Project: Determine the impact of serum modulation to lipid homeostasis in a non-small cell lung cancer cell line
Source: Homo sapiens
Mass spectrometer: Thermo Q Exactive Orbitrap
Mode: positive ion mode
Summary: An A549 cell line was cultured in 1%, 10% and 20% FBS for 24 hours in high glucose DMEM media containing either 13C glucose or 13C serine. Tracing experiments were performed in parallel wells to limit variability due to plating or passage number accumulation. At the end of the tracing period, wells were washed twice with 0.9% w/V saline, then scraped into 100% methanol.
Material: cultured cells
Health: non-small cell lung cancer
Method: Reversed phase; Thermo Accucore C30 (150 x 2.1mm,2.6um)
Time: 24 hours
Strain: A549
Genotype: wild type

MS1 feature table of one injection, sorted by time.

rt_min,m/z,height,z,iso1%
18.15,911.282,3.5e5,-,-
18.16,982.616,7.0e5,1,67
18.16,736.527,6.0e5,1,39
18.16,738.540,5.5e5,-,-
18.16,736.542,5.0e5,1,51
18.16,1347.879,3.0e5,1,94
18.16,731.491,2.6e5,-,-
18.16,804.589,2.0e5,-,-
18.16,707.491,1.9e5,-,-
18.16,650.643,1.7e5,-,-
18.16,667.448,1.7e5,-,-
18.17,717.642,9.7e5,-,-
18.17,796.583,6.3e5,-,-
18.17,783.596,5.6e5,-,-
18.17,699.582,4.9e5,-,-
18.17,782.592,4.9e5,-,-
18.17,822.599,4.6e5,1,56
18.17,798.577,2.9e5,-,-
18.17,826.613,2.6e5,-,-
18.18,625.518,6.2e5,1,45
18.18,714.541,2.8e5,-,-
18.18,777.574,2.1e5,-,-
18.18,810.501,2.0e5,-,-
18.19,719.649,8.0e5,1,31
18.19,788.519,7.7e5,1,48
18.19,778.577,3.4e5,-,-
18.19,707.530,3.2e5,-,-
18.19,563.576,2.4e5,-,-
18.20,715.636,9.9e5,1,44
18.20,701.589,9.5e5,-,-
18.20,718.645,3.7e5,-,-
18.20,739.542,2.9e5,-,-
18.20,708.545,1.8e5,-,-
18.20,791.529,1.5e5,-,-
18.20,338.180,1.5e5,-,-
18.21,711.622,7.3e5,1,43
18.21,696.572,7.0e5,1,62
18.21,766.594,5.6e5,-,-
18.21,580.602,4.0e5,1,42
18.21,568.534,3.7e5,-,-
18.21,610.612,3.4e5,-,-
18.21,338.216,1.5e5,-,-
18.23,686.552,3.5e5,-,-
18.23,687.554,3.5e5,-,-
18.23,696.493,2.5e5,-,-
18.24,698.579,5.1e5,-,-
18.24,689.561,3.8e5,-,-
18.24,685.548,3.4e5,-,-
18.24,874.272,3.0e5,-,-
18.24,691.567,2.9e5,-,-
18.24,1157.011,2.8e5,1,71
18.24,688.558,2.7e5,-,-
18.24,684.545,2.6e5,-,-
18.24,683.540,2.2e5,-,-
18.24,682.537,1.9e5,-,-
18.24,611.616,1.8e5,-,-
18.25,751.586,9.9e5,-,-
18.25,700.586,8.5e5,-,-
18.25,677.521,6.9e5,1,38
18.25,891.300,5.4e5,1,39
18.25,445.119,1.9e5,-,-
18.26,768.491,4.8e5,-,-
18.26,598.558,1.6e5,-,-
18.27,761.559,3.2e5,1,58
18.27,361.273,2.5e5,-,-
18.27,569.537,2.2e5,-,-
18.27,762.483,2.1e5,-,-
18.27,757.546,7.2e5,1,39
18.27,586.518,5.4e5,1,40
18.27,809.669,1.9e5,-,-
18.27,594.545,1.8e5,-,-
18.27,250.086,1.5e5,-,-
18.27,579.570,1.5e5,-,-
18.27,371.326,1.4e5,-,-
18.28,821.636,8.0e5,-,-
18.28,799.601,5.0e5,-,-
18.28,364.260,3.0e5,-,-
18.28,364.283,2.2e5,-,-
18.28,487.292,2.1e5,-,-
18.28,285.184,1.5e5,-,-
18.28,571.542,1.3e5,-,-
18.28,704.210,1.1e5,-,-
18.29,723.662,3.0e5,-,-
18.29,232.075,1.9e5,-,-
18.29,908.235,1.7e5,-,-
18.29,812.678,1.5e5,-,-
18.29,343.295,1.4e5,-,-
18.29,844.223,1.2e5,-,-
18.30,822.640,7.5e5,-,-
18.30,820.634,4.8e5,-,-
18.30,762.544,3.0e5,-,-
18.30,966.315,2.6e5,1,80
18.30,769.494,2.5e5,-,-
18.30,484.282,2.2e5,-,-
18.30,587.273,1.4e5,-,-
18.31,824.647,9.8e5,-,-
18.31,803.616,9.4e5,1,47
18.31,800.605,4.6e5,-,-
18.31,609.523,3.4e5,-,-
18.31,612.533,1.6e5,-,-
18.31,267.171,1.3e5,-,-
18.32,719.605,7.5e5,1,54
18.32,775.534,4.7e5,1,50
18.32,764.555,2.6e5,1,62
18.32,861.667,2.4e5,-,-
18.33,790.572,5.5e5,1,46
18.33,816.587,5.0e5,1,36
18.33,760.219,3.8e5,-,-
18.33,867.638,1.8e5,-,-
18.33,698.359,1.5e5,-,-
18.34,956.847,6.9e5,1,64
18.34,819.629,6.0e5,-,-
18.34,940.680,4.9e5,1,41
18.34,587.550,3.2e5,-,-
18.34,832.582,2.9e5,-,-
18.34,372.099,1.4e5,-,-
18.35,778.623,6.8e5,-,-
18.35,740.556,6.6e5,1,37
18.35,939.819,3.7e5,1,75
18.35,855.675,3.5e5,-,-
18.35,521.503,3.2e5,-,-
18.35,854.669,2.6e5,-,-
18.35,833.675,2.0e5,-,-
18.35,961.801,1.9e5,-,-
18.35,240.109,1.8e5,-,-
18.35,822.620,1.6e5,-,-
18.36,847.642,6.4e5,1,73
18.36,845.636,4.2e5,-,-
18.36,804.589,3.2e5,-,-
18.36,322.077,1.5e5,-,-
18.36,401.074,1.5e5,-,-
18.36,857.583,1.4e5,-,-
18.36,665.582,1.4e5,-,-
18.37,756.550,7.8e5,1,49
18.37,846.640,4.8e5,-,-
18.37,815.655,2.1e5,-,-
18.38,724.595,8.9e5,-,-
18.38,820.618,8.7e5,-,-
18.38,853.664,7.0e5,-,-
18.38,807.647,6.6e5,1,60
18.38,738.641,5.8e5,-,-
18.38,651.144,3.9e5,1,57
18.38,983.256,2.6e5,1,96
18.38,359.027,2.0e5,-,-
18.38,501.382,1.9e5,-,-
18.38,982.255,1.9e5,-,-
18.38,356.068,1.2e5,-,-
18.39,429.087,4.7e5,-,-
18.39,707.576,2.2e5,-,-
18.39,388.392,2.1e5,-,-
18.40,809.654,9.0e5,1,52
18.40,806.642,4.6e5,-,-
18.40,548.552,3.2e5,-,-
18.40,530.542,2.1e5,-,-
18.40,546.546,1.6e5,-,-
18.40,590.227,1.5e5,-,-
18.41,520.508,9.2e5,1,33
18.41,1172.393,3.3e5,-,-
18.41,552.564,3.1e5,-,-
18.41,532.548,2.4e5,-,-
18.41,761.218,2.3e5,-,-
18.42,703.536,8.7e5,1,40
18.42,498.362,4.2e5,-,-
18.42,813.667,4.1e5,-,-
18.42,785.120,4.1e5,-,-
18.42,802.627,3.3e5,-,-
18.42,454.337,2.4e5,-,-
18.42,711.561,2.2e5,-,-
18.42,817.662,2.2e5,-,-
18.42,612.162,1.3e5,-,-
18.43,780.101,3.9e5,1,75
18.43,1159.388,3.8e5,2,109
18.43,779.097,3.3e5,-,-
18.43,906.604,3.0e5,-,-
18.43,1165.408,2.7e5,-,-
18.43,1174.438,2.4e5,-,-
18.43,850.553,1.8e5,-,-
18.43,208.279,1.0e5,-,-
18.44,705.559,5.6e5,-,-
18.44,783.112,3.5e5,-,-
18.44,1170.926,2.9e5,1,101
18.44,715.578,2.8e5,-,-
18.44,1162.900,2.7e5,1,95
18.44,555.175,1.4e5,-,-
18.45,778.096,3.4e5,-,-
18.45,787.127,3.4e5,-,-
18.45,773.078,3.3e5,-,-
18.45,713.569,3.0e5,-,-
18.45,1167.414,2.8e5,2,111
18.45,1178.911,2.4e5,2,103
18.45,752.561,2.3e5,-,-
18.45,814.670,2.0e5,-,-
18.45,218.509,1.6e5,-,-
18.45,209.679,1.1e5,-,-
18.46,702.534,4.2e5,-,-
18.46,801.548,4.0e5,-,-
18.46,786.123,3.0e5,-,-
18.46,220.838,2.6e5,-,-
18.46,1173.435,2.2e5,-,-
18.46,1174.902,2.1e5,2,108
